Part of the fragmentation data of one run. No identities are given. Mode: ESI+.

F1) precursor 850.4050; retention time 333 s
449.1320 (13), 448.1290 (100), 393.0693 (7), 392.0664 (73), 345.0165 (3), 336.0039 (9)

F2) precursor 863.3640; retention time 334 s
449.1322 (12), 448.1291 (100), 393.0693 (9), 392.0665 (94), 374.0559 (4), 345.0167 (6), 336.0039 (14)

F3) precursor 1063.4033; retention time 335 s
448.1285 (20), 420.1781 (11), 419.1752 (100), 392.0663 (18), 363.1126 (3)

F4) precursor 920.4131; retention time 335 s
449.1321 (14), 448.1290 (100), 419.1754 (3), 393.0694 (10), 392.0665 (82), 374.0562 (3), 345.0166 (4), 336.0038 (11)

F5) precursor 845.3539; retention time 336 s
648.2477 (3), 449.1321 (15), 448.1290 (100), 393.0693 (11), 392.0665 (88), 374.0561 (4), 345.0167 (4), 336.0038 (12), 170.0448 (3)

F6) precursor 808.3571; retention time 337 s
612.2572 (5), 611.2534 (22), 593.2433 (4), 457.1921 (4), 449.1323 (16), 448.1290 (100), 439.1806 (3), 420.1735 (5), 419.1755 (12), 406.0943 (7), 393.0690 (11), 392.0665 (93), 345.0161 (4), 336.0039 (12), 316.2845 (4)

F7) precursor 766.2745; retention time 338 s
570.1736 (3), 569.1704 (15), 525.1809 (8), 524.1732 (3), 449.1320 (15), 448.1290 (100), 393.0695 (11), 392.0665 (93), 374.0559 (4), 345.0162 (5), 336.0039 (13)

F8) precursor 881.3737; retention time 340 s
684.2691 (18), 666.2597 (17), 640.2430 (25), 623.2359 (27), 622.2327 (93), 604.2221 (8), 593.1933 (10), 578.2436 (13), 577.2365 (11), 563.2198 (8), 549.2092 (12), 535.1898 (10), 449.1321 (25), 448.1293 (84), 419.1752 (9), 393.0691 (20), 392.0664 (100), 336.0039 (14)

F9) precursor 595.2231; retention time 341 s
595.2226 (100), 566.2200 (4), 554.2067 (7), 510.2167 (6), 432.0983 (13), 409.0815 (6), 398.1199 (6), 392.0773 (16), 391.0711 (60), 363.0755 (12), 335.0085 (27), 334.0738 (4), 308.0173 (3), 307.0136 (51), 288.0534 (3), 272.0804 (9), 187.1481 (3), 147.1167 (5)

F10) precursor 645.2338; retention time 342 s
449.1318 (13), 448.1290 (100), 393.0691 (10), 392.0664 (92), 374.0558 (5), 345.0165 (6), 336.0038 (16)

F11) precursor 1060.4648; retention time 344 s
449.1318 (30), 448.1288 (100), 419.1753 (5), 393.0693 (17), 392.0663 (70), 336.0038 (8), 311.0449 (4), 119.0856 (9)

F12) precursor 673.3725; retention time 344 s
301.1617 (7), 284.1539 (4), 283.1512 (51), 253.1407 (5), 208.1020 (5), 207.0988 (98), 178.0923 (4), 177.0882 (100)

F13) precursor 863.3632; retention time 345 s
449.1320 (22), 448.1289 (100), 393.0692 (16), 392.0664 (90), 374.0558 (4), 345.0164 (5), 336.0039 (13), 311.0449 (11), 119.0856 (6)

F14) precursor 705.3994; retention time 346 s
377.2144 (6), 359.2037 (6), 329.1937 (3), 301.1618 (9), 284.1546 (5), 283.1514 (65), 253.1407 (5), 208.1022 (5), 207.0990 (100), 178.0923 (4), 177.0884 (91)

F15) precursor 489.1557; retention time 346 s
449.1316 (12), 448.1285 (81), 393.0689 (12), 392.0660 (100), 374.0557 (5), 350.0554 (4), 345.0163 (10), 336.0036 (22), 334.9954 (3), 278.9823 (3)

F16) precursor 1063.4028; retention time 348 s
448.1283 (20), 420.1772 (12), 419.1750 (100), 392.0661 (19), 363.1122 (3), 336.0036 (3)

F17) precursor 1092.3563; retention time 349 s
449.1315 (12), 448.1285 (98), 393.0689 (10), 392.0660 (100), 374.0556 (5), 345.0163 (8), 336.0037 (18)

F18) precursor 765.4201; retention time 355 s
569.3195 (17), 568.3165 (80), 508.2707 (19), 507.2637 (31), 449.1325 (13), 448.1289 (98), 392.0664 (100), 341.0796 (20), 336.0038 (14), 325.0591 (19), 324.0772 (19), 312.0764 (81), 311.0686 (58), 310.0601 (17), 287.0429 (22), 286.0611 (61), 230.9824 (40), 212.9718 (33)

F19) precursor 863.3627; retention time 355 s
666.2592 (10), 622.2325 (12), 604.2216 (5), 565.2125 (6), 550.2133 (4), 549.2138 (4), 535.1895 (6), 450.1344 (3), 449.1320 (25), 448.1289 (98), 393.0692 (21), 392.0664 (100), 374.0561 (4), 345.0165 (5), 336.0038 (15)

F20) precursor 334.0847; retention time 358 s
334.0842 (44), 311.0688 (21), 305.1939 (4), 294.0612 (10), 293.0583 (100), 289.0554 (5), 288.0530 (62), 271.0451 (4), 270.0424 (62), 252.0311 (7), 188.0554 (5), 176.9846 (4), 164.1516 (5), 163.1483 (4), 158.9740 (8), 150.0632 (12), 149.0598 (14)

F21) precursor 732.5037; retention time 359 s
319.3036 (11), 318.3001 (100), 300.2896 (18), 283.1513 (4), 282.2791 (16), 207.0991 (8), 184.0735 (6), 177.0882 (7), 60.0447 (58)

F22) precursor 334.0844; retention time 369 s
334.0845 (42), 311.0689 (22), 305.1943 (4), 294.0610 (9), 293.0582 (100), 289.0555 (5), 288.0529 (61), 271.0453 (4), 270.0423 (62), 252.0310 (6), 188.0554 (4), 176.9846 (4), 164.1516 (5), 158.9739 (9), 109.1013 (4), 107.0856 (4), 95.0855 (4), 81.0699 (4)

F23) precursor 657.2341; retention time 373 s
657.2344 (5), 460.1294 (7), 449.1321 (12), 448.1291 (100), 393.0693 (8), 392.0665 (85), 374.0561 (3), 345.0164 (4), 336.0038 (12)

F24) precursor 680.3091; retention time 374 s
680.3056 (44), 637.2931 (30), 610.2643 (22), 609.2614 (94), 483.2049 (9), 466.1346 (12), 465.1319 (100), 448.1289 (10), 447.1179 (10), 442.2043 (11), 440.1895 (12), 438.1443 (27), 421.1421 (13), 412.1569 (38), 364.0714 (14), 336.0764 (9), 288.0529 (10), 270.0426 (9)

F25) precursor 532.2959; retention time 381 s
492.1557 (3), 377.2196 (3), 376.2160 (26), 353.2000 (23), 336.1932 (10), 335.1893 (100), 317.1788 (11), 304.1584 (5), 281.1425 (20), 263.1314 (10), 196.0737 (3), 195.0030 (10), 81.0700 (3)

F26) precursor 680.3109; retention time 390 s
680.3104 (43), 637.2936 (28), 610.2646 (19), 609.2614 (88), 483.2065 (11), 466.1339 (12), 465.1319 (100), 448.1284 (9), 447.1187 (9), 442.2038 (9), 440.1891 (12), 438.1446 (24), 421.1420 (13), 412.1570 (37), 364.0717 (13), 336.0766 (11), 288.0530 (9), 270.0423 (9)

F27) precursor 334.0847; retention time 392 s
334.0847 (42), 315.1950 (5), 311.0689 (22), 294.0613 (9), 293.0583 (100), 289.0553 (5), 288.0530 (62), 271.0452 (4), 270.0425 (58), 252.0311 (7), 188.0554 (4), 176.9845 (4), 164.1515 (3), 158.9739 (7), 95.0855 (4), 81.0700 (4), 69.0700 (3)

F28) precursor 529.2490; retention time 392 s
529.2487 (5), 468.2729 (6), 374.1735 (5), 373.1700 (29), 333.1472 (13), 332.1433 (100), 330.1275 (11), 328.1113 (4), 303.1047 (5), 289.0883 (7), 288.0527 (4), 284.1222 (4), 270.0424 (4), 165.9711 (4), 119.0856 (49), 90.9477 (5), 72.9372 (4), 55.9347 (9)

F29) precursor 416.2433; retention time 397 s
416.2407 (55), 398.2300 (58), 370.2372 (33), 271.2059 (65), 229.1952 (80), 200.0919 (38), 199.1481 (38), 188.0555 (65), 173.1326 (54), 161.1326 (33), 159.1169 (100), 157.1013 (32), 152.0343 (31), 120.0656 (54), 119.0856 (35), 102.0551 (44), 81.0700 (39), 58.0655 (35)

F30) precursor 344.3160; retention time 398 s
344.3188 (52), 326.3057 (5), 301.2931 (5), 300.2898 (49), 283.2827 (6), 282.2792 (42), 270.2796 (7), 264.2690 (5), 109.1013 (11), 95.0856 (8), 88.0758 (79), 83.0855 (5), 81.0700 (7), 74.0601 (21), 69.0700 (5), 60.0447 (100), 57.0703 (4), 56.0498 (5)

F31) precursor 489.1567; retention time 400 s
449.1320 (12), 448.1289 (76), 393.0693 (11), 392.0664 (100), 374.0558 (5), 350.0556 (4), 345.0164 (9), 336.0039 (20), 334.9955 (3)

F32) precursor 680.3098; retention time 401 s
680.3104 (35), 637.2932 (25), 610.2646 (17), 609.2613 (76), 466.1348 (14), 465.1317 (100), 448.1277 (10), 447.1191 (9), 442.2044 (11), 440.1892 (12), 438.1443 (25), 421.1419 (13), 412.1566 (37), 364.0714 (13), 336.0764 (9), 288.0527 (9), 270.0420 (9), 147.1170 (8)

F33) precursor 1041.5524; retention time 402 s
1041.5522 (100), 1009.5248 (5), 727.3804 (8), 695.3555 (5), 683.3547 (14), 652.3307 (6), 651.3291 (36), 619.3016 (5), 546.2511 (4), 413.2116 (13), 381.1859 (6), 369.1853 (7), 337.1593 (22), 305.1328 (3), 283.1511 (4), 261.1070 (6), 207.0988 (22), 177.0883 (25)

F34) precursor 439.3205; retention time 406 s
439.3264 (100), 421.3192 (15), 203.1068 (34), 187.1120 (16), 173.0962 (20), 165.0912 (17), 121.1013 (25), 119.0856 (22), 111.0805 (23), 109.1013 (15), 107.0856 (27), 95.0856 (21), 85.0648 (78), 83.0856 (21), 81.0700 (19), 71.0856 (18), 69.0700 (30), 55.0546 (15)

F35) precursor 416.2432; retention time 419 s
416.2391 (86), 398.2683 (78), 398.2285 (82), 370.2368 (51), 297.1849 (50), 271.2059 (100), 229.1952 (57), 200.0919 (92), 199.1480 (49), 188.0556 (89), 173.1326 (59), 161.1325 (47), 159.1169 (96), 120.0656 (85), 119.0856 (50), 102.0551 (61), 81.0700 (46), 58.0654 (71)

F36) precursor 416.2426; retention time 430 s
416.2401 (89), 398.2693 (89), 398.2294 (78), 297.1851 (52), 271.2058 (99), 229.1952 (53), 213.1638 (53), 200.0919 (100), 199.1478 (51), 188.0554 (82), 173.1326 (54), 161.1326 (47), 159.1169 (98), 135.0441 (47), 134.0966 (54), 120.0656 (87), 102.0550 (63), 58.0654 (97)

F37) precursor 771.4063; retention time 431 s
575.3095 (13), 574.3062 (59), 487.2245 (5), 449.1310 (13), 448.1291 (96), 393.0695 (12), 392.0664 (100), 377.2008 (13), 374.0559 (4), 352.1930 (6), 351.0997 (6), 345.0158 (5), 337.0854 (4), 336.0040 (14), 324.0768 (4), 281.0584 (12), 195.0032 (5), 184.0736 (4)

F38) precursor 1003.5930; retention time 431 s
681.3127 (20), 680.3094 (95), 662.3002 (6), 638.2971 (6), 637.2927 (29), 610.2642 (17), 609.2614 (100), 483.2061 (7), 466.1357 (9), 465.1320 (75), 448.1285 (7), 447.1183 (6), 442.2037 (8), 440.1882 (8), 438.1444 (16), 421.1424 (9), 412.1571 (28), 364.0717 (8)

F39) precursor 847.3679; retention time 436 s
650.2640 (6), 606.2393 (11), 487.1158 (4), 477.1274 (4), 476.1240 (26), 449.1333 (17), 448.1292 (93), 432.0977 (14), 406.0811 (4), 393.0689 (13), 392.0665 (100), 374.0558 (4), 350.0563 (5), 345.0172 (6), 336.0042 (14), 229.1951 (4), 201.1639 (11), 175.1482 (5)

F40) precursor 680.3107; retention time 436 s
680.3105 (40), 637.2931 (26), 610.2643 (19), 609.2613 (86), 483.2070 (9), 466.1347 (14), 465.1319 (100), 448.1281 (9), 447.1190 (11), 442.2041 (11), 440.1888 (14), 438.1443 (26), 421.1423 (14), 412.1568 (37), 364.0715 (14), 336.0763 (11), 288.0530 (9), 270.0424 (11)

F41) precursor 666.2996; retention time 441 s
666.2921 (38), 648.2845 (8), 623.2772 (27), 596.2497 (18), 595.2465 (89), 452.1183 (14), 451.1161 (100), 440.1899 (10), 434.1127 (12), 433.1034 (8), 424.1285 (30), 412.1577 (27), 407.1256 (15), 398.1411 (12), 377.0410 (8), 350.0567 (10), 322.0609 (9), 147.1168 (9)

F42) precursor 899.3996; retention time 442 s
899.4061 (28), 681.3148 (21), 680.3107 (75), 637.2928 (30), 610.2645 (26), 609.2613 (100), 476.1710 (8), 466.1346 (14), 465.1318 (91), 459.1673 (9), 458.1646 (17), 448.1300 (10), 442.2056 (9), 440.1896 (10), 438.1436 (21), 421.1420 (12), 412.1564 (37), 364.0724 (9)

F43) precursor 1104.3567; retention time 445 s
1104.3557 (64), 753.1859 (18), 712.1599 (49), 462.1397 (14), 461.1364 (100), 460.1283 (35), 459.1212 (26), 449.1325 (12), 448.1288 (81), 445.1055 (22), 431.0889 (20), 406.0775 (13), 405.0736 (99), 403.0571 (17), 392.0663 (77), 364.0474 (19), 210.1125 (18), 154.0499 (34)

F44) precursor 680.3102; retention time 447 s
680.3106 (36), 637.2928 (22), 610.2645 (17), 609.2613 (79), 483.2060 (9), 466.1347 (13), 465.1318 (100), 448.1282 (9), 447.1188 (10), 442.2044 (10), 440.1889 (11), 438.1443 (23), 421.1416 (14), 412.1568 (35), 364.0715 (15), 336.0762 (11), 288.0526 (8), 270.0422 (9)

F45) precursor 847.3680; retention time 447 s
650.2642 (8), 606.2386 (14), 487.1157 (5), 477.1269 (5), 476.1237 (31), 449.1332 (16), 448.1289 (84), 443.0884 (5), 432.0972 (17), 393.0690 (11), 392.0663 (100), 374.0557 (5), 350.0555 (5), 345.0168 (6), 336.0040 (15), 201.1639 (13), 175.1481 (6), 145.1012 (5)

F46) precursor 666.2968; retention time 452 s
666.2886 (41), 648.2841 (8), 623.2771 (29), 596.2500 (19), 595.2468 (90), 452.1187 (13), 451.1164 (100), 440.1887 (9), 434.1127 (12), 433.1035 (10), 424.1292 (25), 412.1580 (24), 407.1263 (13), 398.1414 (11), 350.0554 (11), 322.0606 (9), 147.1198 (7), 135.0833 (9)

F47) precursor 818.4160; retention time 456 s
622.3147 (4), 621.3107 (17), 577.2849 (9), 420.1796 (13), 419.1757 (100)

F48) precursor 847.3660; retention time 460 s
650.2643 (7), 606.2386 (10), 487.1156 (5), 477.1283 (5), 476.1240 (26), 449.1334 (16), 448.1291 (97), 433.1010 (3), 432.0975 (16), 393.0691 (11), 392.0664 (100), 374.0556 (4), 350.0553 (5), 345.0164 (5), 336.0040 (14), 229.1951 (3), 201.1639 (10), 175.1481 (5)

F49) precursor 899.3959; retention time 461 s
899.3987 (18), 681.3135 (22), 680.3107 (79), 638.2962 (7), 637.2928 (29), 610.2644 (24), 609.2613 (100), 485.2232 (7), 483.2065 (7), 466.1350 (12), 465.1318 (83), 448.1283 (8), 442.2046 (10), 440.1888 (11), 438.1442 (21), 421.1419 (11), 412.1570 (34), 364.0716 (11)

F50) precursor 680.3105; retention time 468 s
680.3103 (38), 637.2926 (26), 610.2645 (18), 609.2612 (84), 483.2064 (10), 466.1345 (13), 465.1318 (100), 448.1277 (10), 447.1182 (11), 442.2042 (11), 440.1893 (12), 438.1444 (25), 421.1417 (16), 412.1568 (41), 364.0716 (14), 336.0766 (10), 288.0527 (9), 270.0424 (9)

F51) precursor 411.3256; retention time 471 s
411.3211 (75), 393.3158 (77), 323.2369 (27), 269.1897 (96), 267.1744 (42), 214.1077 (58), 182.1178 (37), 175.1118 (29), 147.1168 (30), 145.1012 (29), 133.1012 (28), 123.0805 (26), 97.0649 (46), 95.0856 (32), 83.0856 (32), 81.0699 (36), 71.0856 (46), 69.0700 (100)

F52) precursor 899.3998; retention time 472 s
899.3950 (18), 681.3133 (19), 680.3109 (83), 637.2926 (30), 610.2648 (21), 609.2612 (100), 485.2227 (8), 483.2056 (9), 466.1345 (12), 465.1319 (95), 448.1283 (9), 447.1193 (9), 442.2041 (11), 440.1891 (12), 438.1443 (24), 421.1412 (13), 412.1570 (38), 364.0714 (12)

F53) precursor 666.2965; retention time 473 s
666.2954 (48), 648.2856 (8), 623.2773 (29), 596.2495 (21), 595.2466 (95), 452.1196 (11), 451.1163 (100), 440.1906 (8), 434.1138 (10), 433.1019 (9), 424.1291 (24), 412.1573 (23), 407.1262 (13), 398.1413 (14), 350.0558 (11), 322.0613 (8), 184.0736 (12), 147.1168 (7)

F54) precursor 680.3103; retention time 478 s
680.3101 (44), 637.2924 (28), 610.2640 (20), 609.2609 (93), 485.2227 (9), 483.2061 (12), 466.1341 (13), 465.1315 (100), 448.1277 (11), 447.1188 (11), 442.2037 (11), 440.1888 (13), 438.1442 (28), 421.1415 (15), 412.1567 (39), 364.0714 (15), 336.0765 (11), 270.0420 (10)

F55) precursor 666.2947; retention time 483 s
666.2956 (43), 648.2842 (9), 623.2772 (28), 596.2496 (21), 595.2464 (100), 465.1311 (10), 452.1187 (11), 451.1161 (89), 449.1358 (7), 434.1127 (9), 433.1025 (9), 426.1759 (7), 424.1289 (23), 412.1577 (17), 407.1265 (13), 398.1411 (23), 350.0561 (9), 147.1168 (6)

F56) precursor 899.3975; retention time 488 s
899.4048 (24), 681.3140 (22), 680.3109 (85), 637.2935 (28), 610.2646 (21), 609.2614 (100), 483.2066 (9), 466.1346 (11), 465.1319 (86), 448.1281 (10), 447.1192 (8), 442.2042 (9), 440.1896 (12), 438.1445 (23), 421.1424 (12), 412.1569 (36), 364.0714 (10), 236.0894 (7)

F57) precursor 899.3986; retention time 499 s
899.3931 (16), 681.3135 (22), 680.3107 (81), 638.2966 (8), 637.2927 (27), 610.2642 (24), 609.2612 (100), 485.2217 (7), 483.2070 (8), 466.1347 (11), 465.1317 (86), 448.1276 (9), 442.2041 (10), 440.1893 (12), 438.1443 (21), 421.1422 (12), 412.1568 (35), 364.0715 (10)

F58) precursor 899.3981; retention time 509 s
899.3873 (17), 681.3135 (20), 680.3106 (88), 637.2931 (29), 610.2646 (22), 609.2613 (100), 485.2223 (8), 483.2066 (8), 466.1349 (11), 465.1320 (83), 448.1283 (9), 442.2037 (8), 440.1891 (12), 438.1443 (18), 421.1422 (10), 412.1570 (33), 364.0710 (10), 184.0736 (11)

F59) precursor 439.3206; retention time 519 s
439.3238 (54), 407.2945 (17), 314.1753 (23), 283.1698 (11), 189.0910 (17), 155.1431 (18), 137.0234 (14), 123.1168 (11), 121.1011 (11), 109.1012 (14), 107.0856 (11), 95.0855 (19), 85.0648 (100), 83.0855 (25), 81.0699 (20), 69.0700 (81), 57.0702 (16), 55.0546 (10)

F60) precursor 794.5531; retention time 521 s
794.5526 (49), 598.4522 (25), 597.4486 (100), 579.4387 (4), 320.2277 (5), 319.2241 (49), 221.0977 (3), 220.0944 (61), 184.0734 (23), 95.0856 (4), 86.0964 (3), 81.0699 (4), 67.0543 (3)

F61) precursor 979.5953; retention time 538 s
979.5949 (100), 818.5469 (2), 817.5427 (5), 700.3580 (8), 699.3547 (41), 538.3067 (5), 537.3035 (31), 421.1315 (2), 365.1052 (4), 347.0945 (2), 306.2790 (2), 259.0787 (1), 203.0525 (1)

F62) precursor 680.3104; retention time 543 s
680.3109 (46), 637.2928 (31), 610.2645 (21), 609.2614 (100), 485.2230 (9), 483.2070 (10), 466.1346 (13), 465.1318 (97), 448.1275 (11), 447.1196 (14), 442.2038 (10), 440.1895 (12), 438.1446 (25), 421.1421 (14), 412.1569 (40), 364.0718 (13), 336.0764 (9), 270.0424 (10)

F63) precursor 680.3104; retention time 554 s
680.3107 (42), 637.2933 (27), 610.2646 (20), 609.2613 (90), 483.2062 (9), 466.1345 (13), 465.1317 (100), 448.1280 (10), 447.1191 (13), 442.2043 (10), 440.1892 (13), 438.1441 (21), 421.1418 (13), 412.1569 (38), 364.0717 (12), 336.0761 (9), 288.0530 (9), 270.0424 (8)

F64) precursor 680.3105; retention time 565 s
680.3109 (44), 637.2932 (27), 610.2644 (20), 609.2615 (91), 483.2068 (9), 466.1346 (13), 465.1319 (100), 448.1279 (10), 447.1197 (13), 442.2042 (9), 440.1897 (11), 438.1445 (22), 421.1419 (15), 412.1570 (38), 364.0719 (13), 336.0765 (10), 288.0530 (9), 270.0422 (10)

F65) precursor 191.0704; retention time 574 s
191.0704 (100), 174.0551 (17), 151.0391 (1), 150.0907 (1), 150.0552 (2), 149.0822 (1), 149.0237 (1)

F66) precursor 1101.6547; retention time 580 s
1101.6533 (100), 846.4150 (5), 845.4117 (20), 822.4150 (2), 821.4125 (10), 777.5471 (3), 703.3005 (2), 567.1886 (5), 527.1588 (2), 521.3087 (4), 509.1475 (5), 497.3093 (2), 365.1055 (1), 347.0950 (5), 198.1125 (3), 97.0273 (2), 91.0379 (1), 85.0274 (2)

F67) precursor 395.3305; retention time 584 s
395.3284 (53), 377.3184 (14), 376.3117 (16), 337.2887 (30), 252.1827 (34), 251.1794 (100), 250.1691 (15), 249.1638 (21), 211.1483 (25), 209.1325 (23), 195.1168 (14), 157.1012 (17), 97.0648 (45), 95.0855 (18), 83.0855 (23), 83.0492 (29), 81.0699 (16), 69.0700 (57)

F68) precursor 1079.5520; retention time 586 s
882.4471 (11), 681.3150 (33), 680.3104 (91), 663.3071 (10), 662.3006 (13), 637.2933 (32), 610.2640 (21), 609.2611 (100), 484.2144 (12), 483.2071 (15), 466.1349 (12), 465.1315 (96), 448.1281 (12), 440.1886 (14), 438.1436 (23), 421.1414 (11), 412.1567 (42), 364.0710 (12)

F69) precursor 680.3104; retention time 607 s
680.3108 (34), 637.2935 (25), 610.2645 (17), 609.2614 (84), 549.3141 (8), 483.2060 (9), 466.1346 (13), 465.1318 (100), 453.1835 (9), 447.1187 (9), 442.2037 (10), 440.1887 (12), 438.1442 (22), 421.1424 (12), 412.1570 (35), 364.0715 (12), 336.0762 (10), 270.0421 (8)

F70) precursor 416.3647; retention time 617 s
416.3647 (100), 192.1104 (3), 191.1067 (32), 177.0910 (5), 164.0832 (5), 152.0824 (11), 151.0753 (98), 150.0676 (28)

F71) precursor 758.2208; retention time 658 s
503.1082 (10), 429.0884 (14), 415.0365 (14), 359.0284 (39), 355.0700 (14), 344.9764 (16), 300.0623 (15), 299.0617 (100), 285.0096 (11), 281.0507 (11), 239.0950 (31), 225.0430 (21), 184.0735 (15), 167.0555 (46), 149.0449 (13), 114.0734 (19), 91.0574 (47), 73.0469 (15)

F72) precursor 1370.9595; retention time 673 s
708.5100 (9), 665.4595 (9), 664.4564 (39), 663.4530 (76), 609.3960 (6), 608.3943 (27), 607.3908 (56), 553.3353 (5), 552.3321 (30), 551.3287 (72), 497.2720 (6), 496.2691 (37), 495.2657 (100), 440.2064 (11), 439.2030 (35), 384.1440 (3), 383.1404 (11)

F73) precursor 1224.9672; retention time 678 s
664.4558 (5), 663.4526 (22), 608.3939 (6), 607.3906 (27), 562.5182 (4), 552.3320 (5), 551.3287 (25), 496.2690 (8), 495.2655 (51), 439.2027 (29), 383.1401 (12), 327.0777 (3), 325.2925 (4), 324.2893 (39), 307.2837 (9), 306.2788 (100), 300.2896 (4), 282.2790 (10)

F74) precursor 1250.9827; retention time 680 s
664.4565 (3), 663.4526 (17), 608.3942 (5), 607.3907 (22), 588.5349 (3), 552.3318 (5), 551.3286 (25), 496.2687 (9), 495.2655 (68), 440.2063 (6), 439.2028 (43), 383.1403 (20), 327.0773 (6), 326.3051 (10), 324.2894 (30), 308.2945 (28), 307.2842 (9), 306.2789 (100)

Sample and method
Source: Alternaria
MS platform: Q Exactive
This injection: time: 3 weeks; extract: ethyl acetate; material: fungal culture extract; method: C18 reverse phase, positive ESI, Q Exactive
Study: Chemical and Genetic Fungal Diversity
